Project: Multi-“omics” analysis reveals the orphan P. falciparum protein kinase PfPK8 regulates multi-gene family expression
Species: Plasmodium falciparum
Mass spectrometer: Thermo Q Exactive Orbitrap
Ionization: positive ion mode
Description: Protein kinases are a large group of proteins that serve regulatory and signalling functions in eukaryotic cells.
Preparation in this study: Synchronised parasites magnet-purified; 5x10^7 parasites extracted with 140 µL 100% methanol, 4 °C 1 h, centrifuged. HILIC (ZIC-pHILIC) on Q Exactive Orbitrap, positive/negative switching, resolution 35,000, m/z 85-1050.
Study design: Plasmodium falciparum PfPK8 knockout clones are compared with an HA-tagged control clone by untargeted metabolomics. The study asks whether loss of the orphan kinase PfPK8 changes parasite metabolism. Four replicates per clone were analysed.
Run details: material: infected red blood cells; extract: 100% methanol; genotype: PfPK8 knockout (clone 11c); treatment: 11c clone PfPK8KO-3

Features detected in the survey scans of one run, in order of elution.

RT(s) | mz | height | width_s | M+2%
1681 | 382.780 | 2.5e5 | 11 | -
1681 | 413.791 | 2.0e5 | 22 | -
1682 | 447.836 | 3.5e5 | 16 | -
1682 | 350.269 | 1.3e5 | 6 | -
1682 | 446.827 | 1.0e5 | 6 | -
1683 | 151.096 | 2.7e5 | 24 | -
1683 | 426.640 | 2.6e5 | 8 | -
1683 | 133.086 | 1.8e5 | 26 | -
1683 | 167.034 | 1.7e5 | 12 | -
1683 | 131.118 | 1.2e5 | 21 | -
1684 | 215.166 | 1.4e5 | 5 | -
1684 | 190.144 | 1.2e5 | 14 | -
1685 | 102.091 | 4.3e5 | 17 | -
1685 | 234.077 | 3.9e5 | 18 | -
1685 | 111.117 | 1.3e5 | 7 | -
1685 | 111.080 | 1.1e5 | 7 | -
1685 | 129.091 | 1.1e5 | 5 | -
1686 | 461.832 | 3.0e5 | 14 | -
1686 | 351.585 | 2.9e5 | 10 | -
1686 | 248.149 | 2.8e5 | 21 | -
1686 | 469.840 | 1.9e5 | 13 | -
1686 | 336.201 | 1.3e5 | 5 | -
1686 | 195.138 | 1.3e5 | 9 | -
1686 | 169.122 | 1.3e5 | 10 | -
1687 | 526.374 | 9.8e5 | 22 | -
1687 | 194.118 | 3.3e5 | 33 | -
1687 | 133.072 | 2.2e5 | 19 | -
1687 | 150.112 | 1.9e5 | 10 | -
1687 | 150.027 | 1.7e5 | 6 | -
1688 | 340.204 | 8.4e5 | 9 | -
1688 | 123.055 | 3.4e5 | 119 | -
1688 | 286.257 | 2.8e5 | 9 | -
1688 | 284.222 | 2.7e5 | 460 | -
1688 | 115.075 | 2.0e5 | 12 | -
1688 | 302.565 | 1.2e5 | 6 | -
1689 | 250.051 | 3.0e5 | 17 | -
1689 | 212.164 | 2.5e5 | 11 | -
1689 | 239.139 | 2.2e5 | 69 | -
1689 | 159.112 | 2.1e5 | 8 | -
1689 | 121.072 | 1.9e5 | 14 | -
1689 | 201.185 | 1.8e5 | 8 | -
1690 | 175.096 | 4.8e5 | 8 | -
1690 | 498.340 | 4.5e5 | 12 | -
1690 | 169.086 | 3.9e5 | 6 | -
1690 | 288.253 | 3.5e5 | 15 | -
1690 | 397.284 | 3.0e5 | 6 | -
1690 | 123.080 | 2.9e5 | 13 | -
1690 | 308.280 | 2.8e5 | 6 | -
1690 | 230.139 | 2.3e5 | 12 | -
1690 | 298.274 | 2.1e5 | 8 | -
1690 | 174.149 | 1.1e5 | 8 | -
1691 | 304.248 | 9.4e5 | 13 | -
1691 | 384.311 | 7.4e5 | 15 | -
1691 | 186.149 | 6.4e5 | 14 | -
1691 | 243.206 | 6.2e5 | 16 | -
1691 | 199.169 | 5.3e5 | 11 | -
1691 | 230.175 | 5.0e5 | 12 | -
1691 | 413.346 | 4.0e5 | 13 | -
1691 | 217.180 | 3.9e5 | 11 | -
1691 | 253.191 | 3.8e5 | 11 | -
1691 | 200.201 | 3.6e5 | 7 | -
1691 | 205.086 | 3.4e5 | 8 | -
1691 | 171.101 | 3.3e5 | 17 | -
1691 | 215.128 | 3.2e5 | 15 | -
1691 | 340.417 | 3.1e5 | 5 | -
1691 | 316.285 | 3.0e5 | 5 | -
1691 | 334.185 | 2.9e5 | 6 | -
1691 | 199.152 | 2.7e5 | 8 | -
1691 | 488.359 | 2.6e5 | 6 | -
1691 | 437.315 | 1.3e5 | 6 | -
1692 | 163.075 | 5.2e5 | 11 | -
1692 | 453.447 | 5.0e5 | 8 | -
1692 | 349.766 | 4.7e5 | 19 | -
1692 | 194.154 | 3.9e5 | 12 | -
1692 | 232.154 | 3.5e5 | 7 | -
1692 | 340.093 | 3.0e5 | 5 | -
1692 | 172.133 | 2.7e5 | 12 | -
1692 | 186.136 | 2.5e5 | 4 | -
1693 | 217.107 | 6.2e5 | 24 | -
1693 | 229.191 | 5.3e5 | 18 | -
1693 | 385.314 | 4.1e5 | 6 | -
1693 | 177.054 | 3.4e5 | 6 | -
1693 | 287.221 | 3.2e5 | 11 | -
1693 | 370.295 | 3.2e5 | 14 | -
1693 | 272.234 | 1.5e5 | 9 | -
1693 | 188.164 | 1.3e5 | 11 | -
1694 | 116.107 | 7.5e5 | 14 | -
1694 | 526.875 | 6.8e5 | 22 | -
1694 | 343.154 | 6.7e5 | 16 | -
1694 | 277.200 | 6.6e5 | 13 | -
1694 | 310.243 | 4.5e5 | 10 | -
1694 | 214.180 | 4.1e5 | 8 | -
1694 | 244.190 | 4.1e5 | 6 | -
1694 | 156.138 | 3.9e5 | 6 | -
1694 | 188.128 | 3.8e5 | 24 | -
1694 | 219.187 | 3.1e5 | 9 | -
1694 | 332.258 | 2.3e5 | 10 | -
1694 | 257.150 | 2.2e5 | 8 | -
1694 | 99.044 | 1.8e5 | 7 | -
1694 | 242.175 | 1.4e5 | 5 | -
1695 | 114.091 | 7.5e5 | 10 | -
1695 | 111.044 | 6.6e5 | 16 | -
1695 | 249.136 | 5.7e5 | 9 | -
1695 | 525.880 | 4.9e5 | 23 | -
1695 | 378.212 | 4.8e5 | 14 | -
1695 | 399.250 | 4.5e5 | 9 | -
1695 | 225.160 | 4.3e5 | 15 | -
1695 | 428.336 | 4.1e5 | 10 | -
1695 | 362.216 | 3.8e5 | 13 | -
1695 | 283.238 | 3.7e5 | 10 | -
1695 | 310.745 | 3.6e5 | 4 | -
1695 | 299.234 | 3.3e5 | 9 | -
1695 | 183.101 | 2.1e5 | 10 | -
1695 | 410.336 | 2.0e5 | 17 | -
1695 | 213.150 | 1.7e5 | 6 | -
1696 | 213.160 | 8.9e5 | 34 | -
1696 | 360.181 | 7.2e5 | 14 | -
1696 | 354.283 | 5.9e5 | 6 | -
1696 | 183.078 | 5.7e5 | 11 | -
1696 | 228.196 | 3.1e5 | 10 | -
1696 | 249.205 | 2.1e5 | 8 | -
1697 | 340.804 | 1.0e6 | 11 | -
1697 | 211.144 | 7.5e5 | 11 | -
1697 | 323.232 | 6.2e5 | 18 | -
1697 | 187.144 | 5.2e5 | 7 | -
1697 | 385.244 | 4.4e5 | 13 | -
1697 | 116.070 | 3.5e5 | 6 | -
1697 | 354.239 | 3.5e5 | 10 | -
1698 | 619.480 | 4.9e5 | 27 | -
1698 | 318.191 | 4.7e5 | 6 | -
1698 | 280.264 | 2.5e5 | 9 | -
1698 | 272.259 | 2.2e5 | 7 | -
1698 | 122.096 | 1.7e5 | 18 | -
1698 | 170.127 | 1.3e5 | 8 | -
1698 | 627.432 | 8.9e5 | 28 | -
1698 | 368.316 | 7.6e5 | 14 | -
1698 | 226.180 | 7.5e5 | 24 | -
1698 | 317.243 | 4.5e5 | 23 | -
1698 | 446.322 | 2.7e5 | 17 | -
1698 | 370.271 | 2.5e5 | 7 | -
1699 | 209.165 | 8.2e5 | 15 | -
1699 | 485.332 | 5.7e5 | 33 | -
1699 | 667.511 | 2.6e5 | 8 | -
1700 | 566.428 | 9.6e5 | 6 | -
1700 | 746.569 | 7.7e5 | 7 | -
1700 | 354.301 | 7.3e5 | 10 | -
1700 | 302.565 | 3.3e5 | 8 | -
1700 | 245.149 | 2.3e5 | 10 | -
1700 | 207.159 | 2.2e5 | 14 | -
1701 | 339.753 | 9.0e5 | 13 | -
1701 | 683.522 | 4.9e5 | 11 | -
1701 | 458.344 | 1.9e5 | 13 | -
1702 | 498.401 | 1.0e6 | 13 | -
1702 | 454.279 | 9.0e5 | 7 | -
1702 | 362.789 | 8.9e5 | 12 | -
1702 | 680.391 | 7.4e5 | 9 | -
1702 | 470.301 | 5.6e5 | 5 | -
1702 | 349.766 | 5.1e5 | 8 | -
1702 | 170.154 | 4.8e5 | 9 | -
1702 | 314.246 | 2.7e5 | 26 | -
1702 | 328.260 | 2.5e5 | 16 | -
1703 | 439.327 | 8.3e5 | 19 | -
1703 | 221.175 | 6.7e5 | 7 | -
1703 | 437.313 | 6.6e5 | 10 | -
1703 | 208.170 | 6.1e5 | 16 | -
1703 | 142.123 | 5.9e5 | 9 | -
1703 | 258.181 | 5.8e5 | 10 | -
1703 | 453.587 | 5.0e5 | 12 | -
1703 | 350.253 | 3.1e5 | 6 | -
1703 | 210.149 | 1.9e5 | 22 | -
1704 | 343.306 | 9.5e5 | 33 | -
1704 | 301.248 | 7.7e5 | 17 | -
1704 | 100.112 | 5.8e5 | 12 | -
1704 | 472.323 | 5.6e5 | 8 | -
1704 | 468.326 | 4.8e5 | 8 | -
1704 | 484.351 | 3.1e5 | 11 | -
1706 | 351.751 | 1.1e6 | 30 | -
1706 | 334.761 | 8.1e5 | 11 | -
1706 | 476.327 | 6.4e5 | 15 | -
1706 | 130.966 | 6.2e5 | 8 | -
1706 | 359.739 | 5.9e5 | 19 | -
1706 | 130.122 | 5.0e5 | 7 | -
1706 | 163.133 | 3.6e5 | 21 | -
1706 | 182.154 | 1.9e5 | 6 | -
1707 | 718.471 | 6.2e5 | 10 | -
1707 | 227.199 | 6.0e5 | 4 | -
1707 | 539.416 | 3.0e5 | 34 | -
1707 | 171.101 | 2.4e5 | 10 | -
1708 | 169.876 | 5.6e5 | 20 | -
1708 | 156.138 | 2.3e5 | 18 | -
1709 | 201.160 | 5.2e5 | 15 | -
1709 | 324.228 | 4.7e5 | 17 | -
1710 | 464.333 | 9.9e5 | 18 | -
1710 | 473.333 | 6.2e5 | 21 | -
1711 | 124.087 | 6.0e5 | 10 | -
1711 | 526.873 | 3.0e5 | 8 | -
1711 | 790.559 | 2.5e5 | 33 | -
1712 | 113.334 | 9.3e5 | 27 | -
1712 | 461.341 | 7.5e5 | 15 | -
1712 | 311.233 | 7.5e5 | 9 | -
1712 | 235.913 | 7.4e5 | 27 | -
1712 | 905.677 | 7.3e5 | 8 | -
1712 | 413.301 | 7.3e5 | 8 | -
1712 | 410.326 | 6.8e5 | 7 | -
1712 | 693.491 | 6.4e5 | 14 | -
1712 | 356.256 | 6.0e5 | 32 | -
1712 | 229.181 | 5.5e5 | 31 | -
1712 | 680.013 | 4.6e5 | 6 | -
1712 | 100.109 | 4.2e5 | 22 | -
1712 | 332.243 | 3.2e5 | 7 | -
1712 | 271.226 | 3.2e5 | 7 | -
1712 | 483.316 | 3.0e5 | 8 | -
1712 | 214.144 | 2.5e5 | 29 | -
1712 | 102.091 | 2.1e5 | 12 | -
1713 | 566.428 | 9.2e5 | 15 | -
1713 | 342.259 | 7.8e5 | 21 | -
1713 | 383.296 | 5.8e5 | 6 | -
1713 | 226.144 | 5.6e5 | 5 | -
1713 | 711.502 | 5.2e5 | 23 | -
1713 | 667.510 | 3.0e5 | 8 | -
1713 | 355.762 | 2.6e5 | 11 | -
1713 | 207.159 | 2.2e5 | 12 | -
1713 | 194.118 | 1.9e5 | 18 | -
1713 | 272.197 | 1.1e6 | 25 | -
1713 | 227.199 | 5.4e5 | 6 | -
1713 | 392.286 | 5.2e5 | 8 | -
1713 | 329.244 | 5.1e5 | 37 | -
1713 | 470.441 | 5.0e5 | 6 | -
1713 | 170.127 | 1.9e5 | 12 | -
1714 | 244.174 | 8.4e5 | 22 | -
1714 | 452.333 | 6.8e5 | 14 | -
1714 | 464.837 | 5.9e5 | 7 | -
1714 | 186.185 | 2.8e5 | 18 | -
1714 | 130.122 | 2.7e5 | 10 | -
1715 | 221.175 | 1.0e6 | 11 | -
1715 | 213.178 | 6.3e5 | 8 | -
1715 | 260.233 | 5.2e5 | 11 | -
1715 | 97.684 | 4.0e5 | 26 | -
1715 | 680.577 | 3.3e5 | 7 | -
1715 | 257.150 | 2.7e5 | 20 | -
1716 | 229.155 | 1.1e6 | 40 | -
1716 | 85.064 | 9.6e5 | 38 | -
1716 | 457.339 | 8.2e5 | 11 | -
1716 | 235.173 | 7.7e5 | 11 | -
1716 | 598.436 | 6.8e5 | 8 | -
1716 | 228.232 | 6.1e5 | 5 | -
1716 | 347.751 | 5.9e5 | 7 | -
1716 | 299.258 | 4.6e5 | 9 | -
1716 | 453.599 | 3.9e5 | 9 | -
1716 | 299.234 | 2.9e5 | 9 | -
1716 | 699.545 | 2.8e5 | 10 | -
1716 | 316.286 | 2.5e5 | 12 | -
1717 | 452.360 | 5.4e5 | 23 | -
1717 | 210.148 | 2.1e5 | 16 | -
1717 | 245.150 | 1.7e5 | 18 | -
1718 | 340.338 | 7.6e5 | 9 | -
1718 | 463.353 | 5.2e5 | 8 | -
1718 | 340.102 | 5.1e5 | 9 | -
1718 | 187.144 | 5.0e5 | 9 | -
1718 | 327.227 | 2.2e5 | 17 | -
1718 | 326.281 | 1.8e5 | 18 | -
1718 | 186.136 | 1.7e5 | 12 | -
1719 | 130.966 | 7.4e5 | 7 | -
1719 | 678.500 | 5.7e5 | 8 | -
1719 | 277.730 | 5.4e5 | 9 | -
1719 | 323.232 | 4.0e5 | 7 | -
1719 | 163.133 | 2.7e5 | 17 | -
1719 | 298.212 | 2.3e5 | 17 | -
1719 | 290.707 | 2.2e5 | 10 | -
1719 | 249.136 | 2.1e5 | 5 | -
1720 | 314.220 | 6.5e5 | 9 | -
1720 | 182.154 | 3.1e5 | 6 | -
1720 | 328.260 | 2.2e5 | 16 | -
1721 | 340.328 | 9.4e5 | 13 | -
1721 | 227.151 | 4.5e5 | 3 | -
1722 | 122.096 | 8.8e5 | 19 | -
1722 | 233.915 | 7.1e5 | 14 | -
1722 | 338.244 | 4.0e5 | 8 | -
1722 | 342.760 | 3.6e5 | 24 | -
1722 | 171.101 | 3.6e5 | 7 | -
1722 | 132.964 | 2.9e5 | 7 | -
1722 | 115.075 | 1.3e5 | 9 | -
1723 | 347.249 | 9.2e5 | 17 | -
1723 | 302.566 | 4.1e5 | 13 | -
1723 | 85.189 | 3.8e5 | 34 | -
1723 | 354.239 | 2.1e5 | 10 | -
1723 | 215.166 | 2.0e5 | 10 | -
1723 | 216.159 | 1.5e5 | 9 | -
1724 | 454.412 | 4.6e5 | 6 | -
1724 | 435.334 | 1.6e5 | 8 | -
1725 | 453.290 | 1.1e6 | 10 | -
1725 | 143.118 | 6.1e5 | 17 | -
1725 | 340.180 | 4.7e5 | 5 | -
1725 | 227.129 | 2.6e5 | 11 | -
1725 | 470.441 | 2.2e5 | 6 | -
1725 | 85.127 | 1.3e5 | 9 | -
1726 | 483.317 | 3.2e5 | 6 | -
1726 | 178.123 | 3.0e5 | 15 | -
1726 | 180.102 | 1.8e5 | 10 | -
1726 | 221.677 | 1.5e5 | 5 | -
1726 | 314.250 | 1.4e5 | 14 | -
1728 | 332.258 | 2.8e5 | 8 | -
1728 | 232.154 | 2.5e5 | 12 | -
1728 | 150.112 | 2.3e5 | 20 | -
1729 | 227.199 | 4.5e5 | 14 | -
1729 | 341.306 | 2.6e5 | 10 | -
1729 | 166.086 | 1.3e5 | 12 | -
1730 | 229.144 | 2.8e5 | 19 | -
1731 | 762.600 | 2.9e5 | 80 | -
1731 | 720.552 | 1.8e5 | 33 | -
1732 | 173.129 | 1.4e5 | 9 | -
1733 | 747.573 | 1.9e5 | 88 | -
1733 | 152.071 | 1.5e5 | 13 | -
1733 | 326.262 | 1.4e5 | 5 | -
1734 | 165.066 | 5.0e5 | 18 | -
1734 | 251.164 | 3.3e5 | 5 | -
1734 | 245.201 | 1.6e5 | 17 | -
1734 | 146.100 | 1.4e5 | 11 | -
1734 | 616.176 | 1.4e5 | 12 | -
1734 | 156.138 | 1.3e5 | 10 | -
1734 | 226.180 | 1.3e5 | 6 | -
1734 | 144.102 | 1.1e5 | 8 | -
1734 | 135.101 | 1.1e5 | 10 | -
1734 | 214.144 | 1.1e5 | 20 | -
1735 | 373.233 | 3.7e5 | 39 | -
1735 | 813.683 | 1.4e5 | 101 | -
1735 | 146.081 | 1.4e5 | 68 | -
1735 | 241.155 | 1.2e5 | 23 | -
1735 | 211.133 | 1.1e5 | 4 | -
1735 | 222.113 | 1.1e5 | 10 | -
1736 | 133.072 | 4.3e5 | 33 | -
1736 | 150.091 | 1.9e5 | 17 | -
1736 | 136.076 | 1.6e5 | 15 | -
1736 | 163.075 | 1.4e5 | 66 | -
1736 | 789.616 | 1.2e5 | 9 | -
1737 | 734.568 | 1.2e5 | 53 | -
1739 | 218.154 | 3.4e5 | 17 | -
1742 | 213.127 | 1.4e5 | 19 | -
1743 | 612.555 | 1.3e5 | 11 | -
1746 | 232.128 | 1.4e5 | 23 | -
1748 | 349.262 | 1.3e5 | 15 | -
1749 | 122.060 | 5.2e5 | 14 | -
1749 | 121.072 | 2.1e5 | 19 | -
1749 | 258.134 | 1.5e5 | 35 | -
1750 | 195.113 | 1.2e5 | 22 | -
1753 | 453.396 | 1.2e5 | 10 | -
1756 | 235.119 | 2.3e5 | 21 | -
1756 | 133.086 | 1.3e5 | 63 | -
1758 | 340.315 | 1.4e5 | 19 | -
1761 | 413.289 | 1.2e5 | 59 | -
1764 | 100.112 | 1.2e5 | 32 | -
1772 | 225.196 | 1.9e5 | 31 | -
1779 | 788.613 | 1.5e5 | 127 | -
1780 | 340.225 | 1.7e5 | 16 | -
1788 | 340.303 | 2.2e5 | 18 | -
1788 | 640.587 | 1.1e5 | 107 | -
1789 | 100.112 | 1.2e5 | 12 | -
1793 | 340.204 | 1.5e5 | 16 | -
1800 | 340.805 | 1.0e5 | 19 | -
1802 | 340.225 | 1.2e5 | 7 | -
1803 | 453.319 | 1.3e5 | 8 | -
1810 | 340.204 | 1.1e5 | 12 | -
1828 | 340.216 | 2.7e5 | 8 | -
1833 | 340.201 | 1.4e5 | 6 | -
1836 | 239.127 | 1.1e5 | 30 | -
1836 | 100.112 | 1.1e5 | 47 | -
1837 | 340.225 | 1.8e5 | 57 | -
1851 | 340.315 | 1.3e5 | 8 | -
1870 | 340.805 | 1.1e5 | 30 | -
1884 | 340.303 | 2.4e5 | 12 | -
1884 | 340.203 | 1.3e5 | 21 | -
1895 | 340.315 | 1.5e5 | 8 | -
1899 | 340.244 | 2.8e5 | 8 | -
1899 | 340.203 | 1.6e5 | 10 | -
1903 | 453.290 | 1.1e5 | 12 | -
